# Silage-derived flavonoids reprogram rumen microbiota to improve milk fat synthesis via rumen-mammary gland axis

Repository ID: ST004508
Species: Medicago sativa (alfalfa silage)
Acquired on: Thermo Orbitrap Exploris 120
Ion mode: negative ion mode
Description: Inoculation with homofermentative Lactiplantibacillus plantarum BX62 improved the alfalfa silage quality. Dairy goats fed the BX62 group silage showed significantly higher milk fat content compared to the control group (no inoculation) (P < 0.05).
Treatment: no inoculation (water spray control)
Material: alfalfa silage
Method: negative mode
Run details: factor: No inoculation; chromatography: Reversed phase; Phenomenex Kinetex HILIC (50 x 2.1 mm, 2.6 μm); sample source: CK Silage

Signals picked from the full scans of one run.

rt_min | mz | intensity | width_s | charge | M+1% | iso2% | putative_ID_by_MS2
1.93 | 89.0240 | 8.1e7 | 1 | - | - | - | C3H5O3-
1.99 | 89.0240 | 8.1e7 | 7 | - | - | - | C3H5O3-
2.07 | 89.0240 | 7.7e7 | 11 | - | - | - | C3H5O3-
2.23 | 220.1004 | 1.5e7 | 28 | 1 | 10 | 5 | C9H18NO3S-
2.33 | 145.0500 | 2.5e7 | 2 | - | - | - | C6H9O4-
2.35 | 99.0083 | 4.9e7 | 6 | 1 | 4 | 1 | C4H3O3-
2.35 | 145.0500 | 2.8e7 | 2 | 1 | 7 | - | C6H9O4-
2.35 | 89.0241 | 7.4e7 | 2 | - | - | - | C3H5O3-
2.46 | 137.0238 | 8.5e7 | 7 | 1 | 8 | 1 | C7H5O3-
2.46 | 89.0240 | 7.9e7 | 7 | - | - | - | C3H5O3-
2.48 | 179.0342 | 4.1e7 | 4 | 1 | 11 | 1 | C9H7O4-
2.49 | 131.0708 | 4.3e7 | 3 | - | - | - | C6H11O3-
2.51 | 165.0549 | 1.4e7 | 4 | 1 | 9 | - | C9H9O3-
2.51 | 253.0342 | 1.7e8 | 8 | 1 | 12 | 2 | C11H9O7-
2.51 | 229.0972 | 1.0e7 | 5 | - | - | - |
2.51 | 566.1468 | 8.3e6 | 4 | 2 | 48 | - |
2.53 | 181.0498 | 1.5e7 | 5 | 1 | 9 | - |
2.54 | 259.0711 | 1.5e8 | 8 | 1 | 14 | 1 | C13H11N2O4-
2.54 | 215.0816 | 4.1e7 | 14 | 1 | 13 | - |
2.54 | 250.0711 | 3.4e7 | 8 | 1 | 14 | 2 | C12H12NO5-
2.54 | 223.0238 | 1.3e7 | 5 | 1 | 10 | - | C10H7O6-
2.57 | 289.1182 | 1.8e7 | 4 | 1 | 16 | - | C15H17N2O4-
2.59 | 261.1233 | 9.8e6 | 4 | 1 | 14 | - |
2.60 | 241.1183 | 4.8e7 | 8 | 1 | 12 | 14 | C11H17N2O4-
2.60 | 299.1487 | 9.1e6 | 4 | 1 | 16 | - | C15H23O6-
2.61 | 131.0707 | 1.2e8 | 8 | - | - | - | C6H11O3-
2.62 | 89.0241 | 7.1e7 | 2 | - | - | - |
2.62 | 595.1648 | 8.6e6 | 4 | 1 | 33 | 7 |
2.63 | 167.0342 | 5.4e7 | 4 | 1 | 9 | 1 |
2.64 | 177.0185 | 6.6e7 | 4 | 1 | 10 | 1 |
2.64 | 132.0741 | 7.7e6 | 8 | - | - | - |
2.65 | 236.0554 | 6.7e7 | 14 | 1 | 12 | - | C11H10NO5-
2.65 | 257.1383 | 1.3e7 | 5 | 1 | 14 | - | C13H21O5-
2.65 | 358.1755 | 9.1e6 | 3 | 1 | 21 | - | C19H24N3O4-
2.65 | 429.1419 | 1.5e7 | 4 | 1 | 18 | - |
2.66 | 197.0446 | 2.4e7 | 4 | 1 | 11 | - | Syringic acid, C9H10O5 [M-H]-
2.67 | 202.1076 | 8.7e7 | 7 | 1 | 10 | - | C9H16NO4-
2.67 | 327.0715 | 6.8e7 | 7 | 1 | 15 | 3 | C14H15O9-
2.67 | 137.0238 | 1.3e7 | 5 | 1 | 8 | - | C7H5O3-
2.68 | 164.0709 | 2.1e7 | 13 | 1 | 10 | - | C9H10NO2-
2.68 | 281.0654 | 9.2e6 | 11 | 1 | 15 | - | C13H13O7-
2.69 | 579.2637 | 3.9e7 | 3 | 1 | 29 | 7 | C26H43O14-
2.69 | 255.1226 | 2.6e7 | 5 | 1 | 14 | - | C13H19O5-
2.69 | 555.2194 | 1.8e7 | 3 | 1 | 24 | 30 | C24H40ClO12-
2.69 | 756.3056 | 9.3e6 | 3 | 1 | 36 | 12 |
2.69 | 287.0661 | 3.7e7 | 4 | 1 | 15 | 2 |
2.69 | 519.2426 | 8.8e6 | 3 | 1 | 29 | 7 |
2.70 | 770.3212 | 1.6e7 | 3 | 1 | 39 | 14 |
2.70 | 692.3473 | 1.2e7 | 3 | 1 | 36 | 9 |
2.70 | 192.0657 | 9.4e6 | 8 | - | - | - |
2.72 | 501.1495 | 2.6e7 | 4 | 1 | 25 | 7 | C24H25N2O10-
2.72 | 179.0341 | 1.5e7 | 5 | 1 | 9 | - | C9H7O4-
2.73 | 206.0812 | 2.7e8 | 6 | 1 | 12 | 1 |
2.73 | 481.1810 | 1.7e7 | 5 | 1 | 25 | 6 |
2.73 | 636.2638 | 9.8e6 | 3 | 1 | 40 | 10 |
2.73 | 172.0971 | 2.3e8 | 4 | 1 | 9 | 1 |
2.73 | 445.2061 | 2.5e7 | 3 | 1 | 23 | 4 | C21H33O10-
2.73 | 130.0867 | 2.2e7 | 6 | 1 | 7 | - | C6H12NO2-
2.73 | 558.2899 | 1.3e7 | 3 | 1 | 28 | 6 |
2.73 | 421.1617 | 9.4e6 | 3 | 1 | 14 | 31 |
2.74 | 303.1799 | 3.3e7 | 3 | 1 | 16 | 2 |
2.74 | 593.1489 | 2.0e7 | 3 | 1 | 30 | 7 | Vicenin 2, C27H30O15 [M-H]-
2.74 | 267.0862 | 1.1e7 | 4 | 1 | 15 | - |
2.75 | 230.1023 | 8.7e7 | 9 | 1 | 11 | 1 |
2.75 | 212.0918 | 5.2e7 | 6 | 1 | 10 | 1 | C10H14NO4-
2.75 | 121.0289 | 1.6e7 | 3 | - | - | - |
2.76 | 420.1792 | 4.8e7 | 4 | 1 | 19 | 3 | C17H30N3O7S-
2.76 | 197.0810 | 1.2e7 | 4 | 1 | 12 | - | C10H13O4-
2.76 | 223.0238 | 1.1e7 | 5 | 1 | 11 | - | C10H7O6-
2.77 | 517.1542 | 2.6e7 | 4 | 1 | 22 | 5 | C22H29O14-
2.77 | 281.1383 | 1.4e7 | 3 | 1 | 17 | - | C15H21O5-
2.77 | 275.1025 | 2.2e7 | 5 | 1 | 15 | - |
2.78 | 529.1905 | 1.5e7 | 5 | 1 | 27 | 6 | C24H33O13-
2.78 | 305.0289 | 1.2e7 | 5 | 1 | 15 | - | C14H9O8-
2.79 | 121.0289 | 4.3e7 | 2 | - | - | - |
2.79 | 301.1180 | 8.1e6 | 3 | 1 | 19 | - | C16H17N2O4-
2.79 | 165.0548 | 7.6e8 | 5 | 1 | 10 | - |
2.79 | 239.0913 | 4.0e7 | 4 | 1 | 13 | 1 | C12H15O5-
2.79 | 147.0445 | 2.2e7 | 5 | 1 | 11 | - | C9H7O2-
2.79 | 331.1173 | 1.8e7 | 4 | 1 | 22 | 3 |
2.80 | 391.1743 | 8.1e6 | 4 | 1 | 26 | - |
2.81 | 679.2593 | 2.5e7 | 3 | 1 | 35 | 9 |
2.81 | 225.1122 | 4.1e7 | 5 | 1 | 12 | 1 | C12H17O4-
2.82 | 236.0917 | 3.0e7 | 5 | 1 | 13 | - | C12H14NO4-
2.82 | 563.1384 | 2.8e7 | 3 | 1 | 26 | 6 | C26H27O14-
2.82 | 639.1906 | 2.2e7 | 5 | 1 | 32 | 7 | C29H35O16-
2.82 | 371.0966 | 1.7e7 | 5 | 1 | 17 | - | 6-(3-benzoyloxy-2-hydroxypropoxy)-3,4,5-trihydroxyoxane-2-carboxylic acid, C16H20O10 [M-H]-
2.82 | 252.0502 | 9.4e6 | 5 | 1 | 11 | - |
2.83 | 494.0865 | 1.1e7 | 4 | 2 | 49 | - |
2.83 | 121.0289 | 8.0e7 | 2 | 1 | 7 | - |
2.84 | 237.0393 | 1.7e8 | 6 | 1 | 12 | 1 |
2.84 | 347.0392 | 8.0e6 | 3 | 1 | 16 | - | C16H11O9-
2.84 | 228.0866 | 1.4e7 | 5 | 1 | 11 | - | C10H14NO5-
2.86 | 89.0240 | 7.4e7 | 16 | - | - | - | C3H5O3-
2.86 | 281.1381 | 1.0e7 | 3 | 1 | 17 | - | C15H21O5-
2.86 | 201.1123 | 9.9e6 | 4 | - | - | - |
2.87 | 202.1075 | 3.5e8 | 5 | 1 | 10 | 1 | C9H16NO4-
2.87 | 215.0914 | 9.8e7 | 6 | 1 | 11 | 1 | C10H15O5-
2.87 | 264.0865 | 5.9e7 | 5 | 1 | 15 | 2 |
2.87 | 305.0686 | 3.7e7 | 6 | 1 | 13 | 4 |
2.87 | 246.0760 | 2.5e7 | 5 | 1 | 14 | - | C13H12NO4-
2.87 | 447.0914 | 1.6e7 | 3 | 1 | 22 | 6 |
2.87 | 405.2223 | 1.4e7 | 3 | 1 | 20 | - |
2.87 | 349.0579 | 4.7e8 | 4 | 1 | 15 | 4 |
2.87 | 225.0758 | 7.7e7 | 3 | 1 | 12 | 1 |
2.87 | 197.0810 | 1.4e7 | 5 | 1 | 13 | - | C10H13O4-
2.89 | 186.1126 | 2.9e7 | 3 | 1 | 9 | - |
2.89 | 135.0446 | 3.4e7 | 3 | 1 | 9 | - |
2.89 | 157.0862 | 2.4e7 | 3 | 1 | 9 | - | C8H13O3-
2.90 | 195.0652 | 5.4e8 | 3 | 1 | 11 | 1 |
2.90 | 93.0341 | 4.7e7 | 2 | - | - | - |
2.90 | 533.1279 | 1.3e7 | 3 | 1 | 24 | - |
2.90 | 385.1149 | 3.3e7 | 6 | 1 | 17 | - |
2.90 | 391.1381 | 1.7e7 | 2 | 1 | 24 | 4 |
2.90 | 375.1429 | 1.1e7 | 4 | 1 | 22 | - |
2.90 | 571.2163 | 8.6e6 | 3 | 1 | 37 | 8 | C30H35O11-
2.92 | 93.0341 | 6.0e7 | 2 | 1 | 6 | - |
2.92 | 297.0366 | 1.2e7 | 4 | 1 | 16 | - |
2.93 | 137.0236 | 1.8e9 | 6 | 1 | 8 | 1 |
2.93 | 283.1538 | 9.0e6 | 4 | 1 | 20 | - |
2.94 | 389.1223 | 4.6e7 | 4 | 1 | 22 | - | C20H21O8-
2.94 | 711.1646 | 8.0e6 | 3 | 2 | 63 | - |
2.94 | 516.0994 | 1.1e8 | 4 | 2 | 51 | - |
2.94 | 93.0341 | 5.9e7 | 4 | 1 | 6 | - |
2.95 | 1033.2058 | 9.7e6 | 3 | 1 | 50 | 16 |
2.96 | 223.0601 | 1.1e7 | 3 | 1 | 14 | - |
2.96 | 667.1849 | 9.8e6 | 5 | 1 | 32 | - | C30H35O17-
2.96 | 397.1862 | 1.8e7 | 3 | 1 | 25 | - | C21H25N4O4-
2.98 | 236.0917 | 2.7e8 | 4 | 1 | 13 | 1 | C12H14NO4-
2.98 | 501.0942 | 9.7e7 | 6 | 2 | 48 | - |
2.98 | 217.1071 | 2.3e7 | 3 | 1 | 10 | - | C10H17O5-
2.98 | 391.1382 | 1.5e7 | 4 | 1 | 25 | - |
2.99 | 486.0890 | 1.1e8 | 5 | 2 | 47 | - |
2.99 | 526.1810 | 2.4e7 | 4 | 1 | 32 | 7 |
2.99 | 289.0816 | 1.9e7 | 6 | 1 | 15 | - | C14H13N2O5-
2.99 | 473.1910 | 1.0e7 | 3 | 1 | 29 | - |
2.99 | 1003.1955 | 1.0e7 | 5 | 1 | 55 | 16 |
2.99 | 279.1225 | 3.4e7 | 3 | 1 | 18 | - | C15H19O5-
2.99 | 973.1851 | 1.3e7 | 3 | 1 | 48 | 18 |
3.00 | 245.0920 | 2.9e8 | 6 | 1 | 14 | 1 |
3.00 | 247.1539 | 1.1e8 | 3 | 1 | 14 | 1 |
3.00 | 579.1710 | 3.9e7 | 4 | 1 | 30 | 6 | C28H27N4O10-
3.00 | 262.1106 | 3.2e7 | 8 | - | - | - | C11H20NO4S-
3.00 | 197.0810 | 3.1e7 | 5 | 1 | 12 | 2 | C10H13O4-
3.00 | 203.0817 | 2.8e7 | 7 | 1 | 12 | - |
3.00 | 306.1002 | 8.6e6 | 8 | - | - | - |
3.00 | 275.0661 | 3.1e7 | 11 | - | - | - | C13H11N2O5-
3.00 | 405.1747 | 1.2e7 | 4 | 1 | 17 | - | C18H29O10-
3.02 | 204.0656 | 5.1e7 | 4 | 1 | 12 | - |
3.02 | 193.0497 | 4.1e7 | 3 | 1 | 11 | - |
3.02 | 163.0393 | 2.2e7 | 3 | 1 | 9 | - |
3.02 | 405.1537 | 8.9e6 | 3 | 1 | 27 | - | C21H25O8-
3.02 | 623.1232 | 1.4e7 | 3 | 1 | 32 | 8 | C27H27O17-
3.02 | 173.0811 | 1.3e7 | 3 | 1 | 10 | - | Suberic acid, C8H14O4 [M-H]-
3.02 | 221.0843 | 8.8e6 | 4 | 1 | 9 | - | C9H17O4S-
3.04 | 285.1695 | 2.0e7 | 4 | 1 | 16 | - |
3.04 | 329.0265 | 1.3e7 | 5 | 1 | 17 | - |
3.05 | 153.0185 | 6.6e8 | 6 | 1 | 8 | 1 |
3.06 | 789.2217 | 6.9e7 | 5 | 1 | 41 | 12 | C37H41O19-
3.06 | 261.1331 | 1.5e7 | 4 | 1 | 13 | - |
3.07 | 301.0340 | 4.2e7 | 2 | 1 | 16 | 2 |
3.07 | 259.1539 | 1.7e7 | 3 | 1 | 13 | - |
3.07 | 159.1018 | 1.0e7 | 3 | 1 | 9 | - | C8H15O3-
3.07 | 421.0759 | 9.8e6 | 5 | 2 | 37 | - |
3.07 | 623.1593 | 1.9e7 | 3 | 1 | 35 | 9 | C28H31O16-
3.07 | 345.1076 | 8.7e6 | 4 | 1 | 18 | - | C17H17N2O6-
3.08 | 515.1176 | 1.6e7 | 4 | 1 | 26 | 5 | C25H23O12-
3.08 | 101.0603 | 1.1e7 | 3 | - | - | - |
3.08 | 257.0550 | 8.3e6 | 4 | 2 | 25 | - |
3.08 | 275.1025 | 1.8e7 | 3 | 1 | 14 | - |
3.09 | 239.1278 | 5.9e7 | 4 | 1 | 14 | 1 | C13H19O4-
3.09 | 887.1853 | 3.1e7 | 4 | 1 | 46 | 13 |
3.09 | 315.1799 | 1.9e7 | 4 | 1 | 17 | - | C16H27O6-
3.09 | 203.1279 | 1.8e7 | 3 | 1 | 11 | - |
3.10 | 443.0889 | 5.3e7 | 4 | 2 | 44 | - |
3.10 | 555.2215 | 1.4e7 | 4 | 1 | 33 | - | C30H35O10-
3.10 | 295.0480 | 8.5e6 | 7 | 1 | 12 | - | C10H15O8S-
3.10 | 471.0838 | 4.3e7 | 4 | 2 | 48 | - |
3.10 | 387.1642 | 1.1e7 | 4 | 1 | 21 | 15 | C18H27O9-
3.10 | 406.0706 | 1.1e7 | 4 | 2 | 45 | - |
3.11 | 481.0758 | 2.8e7 | 3 | 1 | 26 | 5 | C24H17O11-
3.11 | 325.0915 | 2.4e7 | 4 | 1 | 16 | 3 | C15H17O8-
3.11 | 357.1326 | 2.0e7 | 3 | 1 | 24 | - | C20H21O6-
3.12 | 362.2248 | 1.2e7 | 6 | 1 | 14 | - |
3.13 | 516.0994 | 1.6e8 | 4 | 2 | 50 | - |
3.13 | 217.1071 | 3.7e7 | 4 | 1 | 12 | - | C10H17O5-
3.13 | 1033.2060 | 1.2e7 | 4 | 1 | 51 | 15 |
3.14 | 361.1641 | 2.6e7 | 3 | 1 | 21 | 3 | C20H25O6-
3.14 | 333.0602 | 1.2e7 | 3 | 1 | 18 | - | C16H13O8-
3.14 | 409.0428 | 9.7e6 | 3 | 1 | 15 | - | C14H17O12S-
3.14 | 505.0968 | 1.2e8 | 3 | 1 | 26 | 6 | C23H21O13-
3.14 | 361.2214 | 5.9e7 | 6 | - | - | - | C18H33O7-
3.14 | 329.1380 | 1.9e7 | 3 | 1 | 20 | - | C19H21O5-
3.14 | 359.1484 | 1.5e7 | 3 | 1 | 24 | - |
3.14 | 319.2112 | 1.3e7 | 6 | 1 | 18 | - |
3.14 | 607.1282 | 9.0e6 | 3 | 1 | 27 | - |
3.14 | 621.1801 | 8.1e6 | 3 | 1 | 31 | 11 | C29H33O15-
3.14 | 387.1311 | 7.7e6 | 6 | 1 | 17 | - |
3.15 | 271.1539 | 4.1e7 | 9 | 1 | 15 | 2 | C14H23O5-
3.15 | 499.1440 | 1.2e7 | 3 | 1 | 24 | - | C22H27O13-
